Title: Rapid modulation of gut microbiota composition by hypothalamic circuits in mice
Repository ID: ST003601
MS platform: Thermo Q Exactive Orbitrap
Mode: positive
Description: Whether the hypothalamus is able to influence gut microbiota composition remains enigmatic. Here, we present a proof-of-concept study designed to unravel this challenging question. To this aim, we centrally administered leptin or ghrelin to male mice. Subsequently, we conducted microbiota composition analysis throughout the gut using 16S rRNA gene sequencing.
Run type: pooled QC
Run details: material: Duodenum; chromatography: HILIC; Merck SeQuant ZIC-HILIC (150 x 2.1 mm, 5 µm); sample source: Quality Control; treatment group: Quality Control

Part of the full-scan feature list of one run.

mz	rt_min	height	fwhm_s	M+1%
158.1539	16.53	3.4e4	248	-
138.0429	16.53	3.4e4	68	-
106.0394	16.53	3.3e4	42	-
222.1343	16.53	2.9e4	39	-
192.1018	16.53	2.8e4	26	-
115.0726	16.53	2.4e4	35	-
292.0864	16.58	6.9e4	19	-
375.2344	16.58	6.0e4	13	-
170.0923	16.64	2.9e5	16	-
83.0661	16.64	5.1e4	45	-
257.1241	16.69	3.2e5	13	-
66.0340	16.69	2.0e5	26	-
260.1715	16.69	8.0e4	13	-
201.9756	16.69	2.7e4	13	-
141.9833	16.69	2.5e4	23	-
206.0552	16.74	1.3e5	116	-
192.9444	16.74	1.3e5	16	-
317.2182	16.74	5.6e4	19	-
165.9254	16.74	4.8e4	13	-
164.9205	16.74	3.4e4	13	-
105.9534	16.74	2.2e4	32	-
227.1137	16.80	7.8e5	13	-
135.0028	16.80	4.3e4	32	-
83.0691	16.80	3.9e4	138	-
186.1236	16.80	3.3e4	29	-
141.1134	16.85	5.4e5	13	-
570.3243	16.85	1.4e5	19	26
114.0345	16.85	4.5e4	64	-
208.1330	16.85	2.6e4	13	-
122.0844	16.91	1.2e6	19	-
214.6469	16.91	2.0e5	16	-
242.6417	16.91	6.9e4	16	-
172.1079	16.91	3.5e4	129	-
134.0712	16.91	3.2e4	119	-
68.0451	16.91	2.2e4	26	-
179.1284	16.96	1.0e6	19	19
154.1236	16.96	1.0e6	13	-
79.9898	16.96	7.8e5	58	3
136.0481	16.96	4.3e5	39	6
357.2491	16.96	3.8e5	16	22
